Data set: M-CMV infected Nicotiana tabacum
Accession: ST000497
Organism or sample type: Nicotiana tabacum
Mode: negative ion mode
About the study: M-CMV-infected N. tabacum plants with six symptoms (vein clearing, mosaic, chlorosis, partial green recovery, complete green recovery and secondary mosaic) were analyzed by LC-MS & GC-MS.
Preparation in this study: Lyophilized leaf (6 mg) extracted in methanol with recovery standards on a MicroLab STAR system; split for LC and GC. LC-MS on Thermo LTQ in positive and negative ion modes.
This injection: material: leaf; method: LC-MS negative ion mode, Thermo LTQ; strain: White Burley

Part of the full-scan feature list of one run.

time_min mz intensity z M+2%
1.91 365.3 7.8e2 - -
1.91 554.4 6.9e2 - -
1.91 348.0 6.8e2 - -
1.92 240.1 1.8e3 - -
1.92 242.1 1.4e3 - -
1.92 228.1 1.4e3 - -
1.92 315.0 1.3e3 - -
1.92 552.4 1.2e3 - -
1.92 383.3 1.2e3 - -
1.92 234.1 1.0e3 - -
1.92 332.3 1.0e3 - -
1.92 331.3 9.3e2 - -
1.92 553.4 9.0e2 - -
1.92 366.4 8.9e2 - -
1.92 382.2 8.6e2 - -
1.92 304.0 8.2e2 - -
1.92 279.2 7.9e2 - -
1.92 550.7 6.6e2 - -
1.92 316.1 6.2e2 - -
1.93 355.0 4.0e3 - -
1.93 307.2 3.8e3 1 -
1.93 323.1 1.8e3 - -
1.93 250.7 1.5e3 - -
1.93 233.1 1.4e3 - -
1.93 333.1 1.2e3 - -
1.93 443.1 7.7e2 - -
1.93 222.1 2.8e3 - -
1.93 373.1 1.2e3 - -
1.93 296.2 7.7e2 - -
1.93 411.2 6.9e2 - -
1.93 354.3 6.5e2 - -
1.94 270.1 3.3e3 - -
1.94 236.0 2.2e3 - -
1.94 250.1 1.4e3 - -
1.94 226.0 1.2e3 - -
1.94 282.0 1.2e3 - -
1.94 248.0 1.2e3 - -
1.94 235.0 1.1e3 - -
1.94 532.3 8.7e2 - -
1.94 457.2 8.6e2 - -
1.94 295.4 8.3e2 - -
1.94 347.2 7.2e2 - -
1.94 247.1 7.0e2 - -
1.95 551.1 4.2e3 1 -
1.95 369.2 1.3e3 1 -
1.95 210.1 1.3e3 - -
1.95 449.2 8.7e2 - -
1.95 260.1 6.7e2 - -
1.95 428.8 6.4e2 - -
1.95 473.4 6.4e2 - -
1.96 397.2 8.8e2 - -
1.96 400.9 6.5e2 - -
1.97 474.4 7.5e2 - -
1.97 445.3 9.5e2 - -
1.97 437.2 8.6e2 - -
1.98 419.1 2.8e3 1 -
1.98 515.3 1.9e3 1 18
1.98 335.1 1.7e3 - -
1.98 265.1 1.2e3 - -
1.99 327.1 2.7e3 1 -
1.99 266.1 2.3e3 - -
2.00 307.1 1.2e3 - -
2.01 278.4 1.2e3 - -
2.01 431.2 1.2e3 - -
2.01 398.1 1.2e3 - -
2.01 377.2 7.7e2 - -
2.01 739.6 7.2e2 - -
2.01 472.3 6.7e2 - -
2.01 294.4 6.5e2 - -
2.02 739.1 1.3e3 - -
2.02 506.3 9.1e2 - -
2.02 241.1 3.4e3 - -
2.02 481.3 1.8e3 1 -
2.02 353.0 1.6e3 1 -
2.02 274.9 1.1e3 - -
2.02 357.1 9.1e2 - -
2.02 401.3 8.4e2 - -
2.02 309.1 8.3e2 - -
2.02 258.7 7.7e2 - -
2.03 295.2 2.7e3 - -
2.03 551.3 2.1e3 - -
2.03 436.2 1.5e3 - -
2.03 387.3 9.7e2 - -
2.03 285.2 6.7e2 - -
2.04 345.2 1.5e3 - -
2.04 586.4 6.9e2 - -
2.05 250.5 2.2e3 - -
2.05 371.0 7.5e2 - -
2.05 372.0 6.4e2 - -
2.06 455.2 7.7e2 - -
2.06 111.2 3.4e3 - -
2.06 459.1 9.3e2 - -
2.06 288.2 8.2e2 - -
2.07 504.2 4.6e3 1 -
2.07 319.3 1.3e3 - -
2.07 407.3 1.2e3 - -
2.07 314.4 6.7e2 - -
2.07 500.3 6.4e2 - -
2.08 449.3 2.7e3 1 -
2.08 680.0 6.9e2 - -
2.08 582.4 6.6e2 - -
2.09 411.0 1.7e3 - -
2.09 223.9 1.5e3 - -
2.09 278.6 9.7e2 - -
2.09 317.4 7.5e2 - -
2.10 647.9 7.9e2 - -
2.10 307.0 6.4e2 - -
2.10 302.4 6.3e2 - -
2.11 132.1 5.6e3 - -
2.11 318.6 1.6e3 1 -
2.11 344.8 1.1e3 - -
2.11 296.2 9.0e2 - -
2.11 672.3 8.6e2 - -
2.11 289.2 1.3e3 - -
2.11 339.2 1.2e3 - -
2.11 266.2 9.8e2 - -
2.11 402.3 7.5e2 - -
2.12 182.0 3.7e3 - -
2.12 337.2 3.1e3 1 -
2.12 592.2 2.0e3 - -
2.12 299.2 6.8e2 - -
2.12 452.2 6.6e2 - -
2.13 236.7 3.9e3 - -
2.14 154.0 1.9e3 - -
2.14 595.4 9.2e2 - -
2.14 400.9 6.7e2 - -
2.15 491.1 6.9e2 - -
2.15 367.2 3.6e3 1 -
2.15 349.2 2.5e3 1 14
2.15 188.1 2.1e3 - -
2.15 231.1 1.3e3 - -
2.15 473.3 9.0e2 - -
2.15 532.4 8.2e2 - -
2.15 272.2 7.2e2 - -
2.16 529.3 4.8e3 1 -
2.16 307.8 3.4e3 1 -
2.16 292.1 3.3e3 1 9
2.16 624.2 1.9e3 - -
2.16 248.1 1.8e3 - -
2.16 516.4 1.8e3 1 -
2.16 230.1 1.7e3 - -
2.16 244.3 1.4e3 - -
2.16 369.3 1.2e3 - -
2.16 856.4 9.5e2 1 -
2.16 262.2 8.6e2 - -
2.16 623.3 8.3e2 - -
2.16 268.1 7.1e2 - -
2.16 331.2 6.4e2 - -
2.16 375.2 6.3e2 - -
2.17 455.3 5.5e3 1 16
2.17 440.3 3.6e3 1 -
2.17 647.5 3.2e3 - -
2.17 872.3 3.0e3 - -
2.17 271.1 1.7e3 - -
2.17 244.1 1.7e3 - -
2.17 414.4 1.5e3 - -
2.17 222.1 1.4e3 - -
2.17 266.1 1.3e3 - -
2.17 957.8 1.3e3 - -
2.17 270.4 1.0e3 - -
2.17 895.4 9.6e2 1 -
2.17 238.2 6.7e2 - -
2.18 253.1 2.5e3 - -
2.18 246.1 2.0e3 - -
2.18 414.1 2.0e3 - -
2.18 321.8 1.6e3 - -
2.18 383.7 1.5e3 - -
2.18 454.2 1.1e3 - -
2.18 236.1 1.1e3 - -
2.18 858.7 1.0e3 - -
2.18 871.5 7.0e2 - -
2.18 412.2 1.9e3 - -
2.18 302.0 1.3e3 - -
2.18 291.3 1.3e3 - -
2.18 411.2 1.0e3 - -
2.18 894.4 7.7e2 - -
2.18 329.2 6.6e2 - -
2.19 250.2 1.7e3 - -
2.20 303.0 1.0e3 1 -
2.21 201.1 1.9e3 - -
2.21 451.0 1.2e3 - -
2.21 287.0 1.0e3 - -
2.21 621.5 7.0e2 - -
2.21 422.9 6.2e2 - -
2.22 288.9 4.2e3 1 -
2.22 245.1 2.0e3 - -
2.22 251.0 1.4e3 - -
2.22 344.3 8.4e2 - -
2.22 430.3 8.1e2 - -
2.22 585.9 7.9e2 - -
2.22 547.1 7.2e2 1 -
2.22 493.3 6.2e2 - -
2.23 411.2 8.9e2 - -
2.23 400.2 8.4e2 - -
2.24 247.1 2.2e3 - -
2.24 357.1 9.9e2 - -
2.24 449.5 7.0e2 - -
2.24 365.3 6.3e2 - -
2.25 192.9 2.8e3 - -
2.25 278.5 7.7e2 - -
2.25 265.2 7.5e2 - -
2.26 289.1 2.3e3 - -
2.26 328.6 6.7e2 - -
2.26 417.4 2.1e3 1 -
2.26 389.2 1.3e3 - -
2.26 263.0 7.2e2 - -
2.26 390.2 6.9e2 - -
2.26 288.5 6.9e2 - -
2.27 433.2 5.3e3 1 8
2.27 461.3 2.4e3 - -
2.27 517.1 7.1e2 - -
2.28 250.5 2.3e3 - -
2.28 233.1 2.2e3 1 -
2.28 307.2 1.6e3 - -
2.28 494.6 1.0e3 - -
2.28 314.9 1.0e3 - -
2.29 111.2 3.4e3 - -
2.29 368.1 2.6e3 1 -
2.29 421.1 2.4e3 - -
2.29 422.1 1.3e3 1 -
2.29 407.2 9.6e2 - -
2.29 429.2 8.5e2 - -
2.29 473.3 8.1e2 - -
2.29 316.7 7.7e2 - -
2.29 408.2 6.4e2 - -
2.30 292.7 8.3e2 - -
2.30 296.1 6.5e2 - -
2.31 398.8 2.1e3 - -
2.31 321.3 9.6e2 - -
2.31 385.1 8.5e2 - -
2.31 386.2 8.1e2 - -
2.31 445.0 7.4e2 - -
2.31 250.0 9.5e2 - -
2.32 282.5 7.5e2 - -
2.32 304.2 6.8e2 - -
2.32 343.3 6.7e2 - -
2.33 215.2 2.2e3 - -
2.33 514.3 1.6e3 - -
2.33 393.3 1.6e3 1 -
2.33 592.2 7.6e2 - -
2.33 469.4 6.6e2 - -
2.34 289.2 1.4e3 - -
2.34 361.2 1.1e3 1 -
2.34 333.3 6.6e2 - -
2.35 417.3 2.3e3 - -
2.35 784.3 1.6e3 - -
2.35 265.1 1.3e3 - -
2.35 481.3 1.1e3 - -
2.35 272.4 9.2e2 - -
2.35 513.2 5.8e3 - -
2.35 349.2 2.2e3 - -
2.35 236.1 1.1e3 - -
2.35 292.2 1.1e3 - -
2.35 479.3 9.4e2 - -
2.36 206.5 2.2e3 - -
2.36 613.0 1.2e3 1 -
2.36 597.3 6.3e2 - -
2.37 526.1 8.7e2 - -
2.37 413.0 6.9e2 - -
2.37 387.1 6.2e2 - -
2.38 236.6 3.5e3 - -
2.38 445.4 9.3e2 - -
2.38 590.1 6.5e2 - -
2.38 528.7 6.4e2 - -
2.38 553.0 6.2e2 - -
2.39 356.1 1.3e3 - -
2.39 567.4 1.2e3 - -
2.39 568.4 9.3e2 - -
2.39 377.2 7.9e2 - -
2.39 82.2 6.4e2 - -
2.39 938.7 6.3e2 - -
2.39 357.3 6.2e2 - -
2.40 369.1 1.0e3 - -
2.40 419.2 8.8e2 - -
2.40 350.3 8.2e2 - -
2.40 322.9 1.5e3 - -
2.40 371.2 1.5e3 - -
2.40 386.3 9.1e2 - -
2.40 569.4 8.0e2 - -
2.40 372.4 7.4e2 - -
2.40 704.1 7.3e2 - -
2.41 317.2 7.5e2 - -
2.41 400.9 7.4e2 - -
2.41 364.9 6.8e2 - -
2.41 322.4 6.5e2 - -
2.42 383.2 6.7e2 - -
2.43 359.3 1.1e3 - -
2.44 441.3 2.8e3 1 13
2.44 160.3 2.1e3 - -
2.44 267.0 9.9e2 - -
2.44 433.1 1.2e3 - -
2.44 317.8 1.0e3 - -
2.45 297.2 1.1e3 - -
2.45 486.3 1.0e3 - -
2.45 281.2 9.4e2 - -
2.45 314.5 9.3e2 - -
2.45 266.6 7.6e2 - -
2.46 263.1 2.7e3 - -
2.46 222.2 2.4e3 - -
2.46 819.1 1.1e3 - -
2.46 363.2 7.4e2 - -
2.46 428.7 7.2e2 - -
2.46 537.4 6.5e2 - -
2.47 228.2 1.1e3 - -
2.47 264.2 1.0e3 - -
2.47 544.5 7.8e2 - -
2.47 713.3 7.7e2 - -
2.48 533.2 1.5e3 1 -
2.48 221.0 1.2e3 - -
2.48 235.0 9.0e2 - -
2.48 527.2 8.3e2 - -
2.48 409.2 7.5e2 - -
2.48 546.5 7.3e2 - -
2.48 509.3 6.9e2 - -
2.49 515.4 1.6e3 - -
2.49 431.2 1.6e3 - -
2.49 277.2 8.1e2 - -
2.49 432.3 8.1e2 - -
2.49 485.0 1.6e3 - -
2.49 358.5 7.3e2 - -
2.49 612.6 6.2e2 1 -
2.50 349.1 3.8e3 - -
2.50 275.1 1.2e3 - -
2.50 416.6 1.0e3 - -
2.50 702.4 9.3e2 - -
2.50 326.1 8.1e2 - -
2.50 391.1 7.3e2 - -
2.51 417.3 2.6e3 1 -
2.51 373.0 8.5e2 - -
2.51 272.9 6.2e2 - -
2.52 251.0 1.6e3 - -
2.52 379.1 7.1e2 - -
2.52 447.0 6.9e2 - -
2.52 292.9 6.4e2 - -
2.53 521.2 1.3e3 1 -
2.53 279.3 7.3e2 - -
2.53 452.6 6.9e2 - -
2.53 416.3 1.0e3 - -
2.53 650.5 6.6e2 - -
2.54 258.8 1.0e3 - -
2.54 436.3 1.0e3 - -
2.54 615.4 8.2e2 1 -
2.54 356.0 7.5e2 - -
2.54 550.5 7.3e2 - -
2.54 476.4 6.4e2 - -
2.55 313.0 1.2e3 - -
2.55 439.3 8.9e2 - -
2.55 504.2 8.4e2 - -
2.55 592.1 8.1e2 - -
2.55 567.0 7.4e2 - -
2.55 419.2 6.2e2 - -
2.56 433.2 2.2e3 1 -
2.56 344.4 1.4e3 1 -
2.57 320.2 2.1e3 1 -
2.57 367.1 1.9e3 - -
2.57 366.4 8.9e2 - -
2.57 327.1 8.4e2 - -
2.57 397.2 7.2e2 - -
2.57 603.1 6.2e2 - -
2.58 467.3 5.2e3 1 16
2.58 361.2 2.1e3 1 -
2.58 285.2 1.7e3 1 -
2.58 357.3 1.6e3 1 -
2.58 563.3 1.2e3 1 -
2.58 365.3 8.5e2 - -
2.58 212.1 7.5e2 - -
2.58 329.0 6.2e2 - -
2.58 125.0 5.9e3 - -
2.58 261.0 9.9e2 - -
2.58 597.1 7.5e2 - -
2.58 266.3 7.5e2 - -
2.58 272.4 7.4e2 - -
2.58 569.2 7.0e2 - -
2.58 370.9 6.6e2 - -
2.59 219.1 2.3e3 - -
2.59 325.0 9.3e2 - -
2.59 353.1 8.4e2 - -
2.59 317.5 6.7e2 - -
2.59 567.3 6.4e2 - -
2.59 500.3 6.3e2 - -
2.60 406.2 1.3e3 - -
2.60 404.9 1.1e3 - -
2.60 864.9 1.1e3 - -
2.61 250.7 2.1e3 - -
2.61 403.3 1.2e3 - -
2.61 803.4 6.3e2 - -
2.62 816.3 1.4e3 1 -
2.62 407.2 6.6e2 - -
2.62 442.2 3.8e3 1 -
2.62 178.3 2.4e3 - -
2.62 206.9 2.1e3 - -
2.62 553.3 8.4e2 - -
2.63 830.3 1.8e3 1 -
2.63 263.2 1.6e3 - -
2.63 488.3 1.3e3 - -
2.63 472.9 8.4e2 - -
2.63 387.2 7.6e2 - -
2.63 538.2 6.6e2 - -
2.64 299.2 9.8e2 - -
2.64 350.8 9.1e2 - -
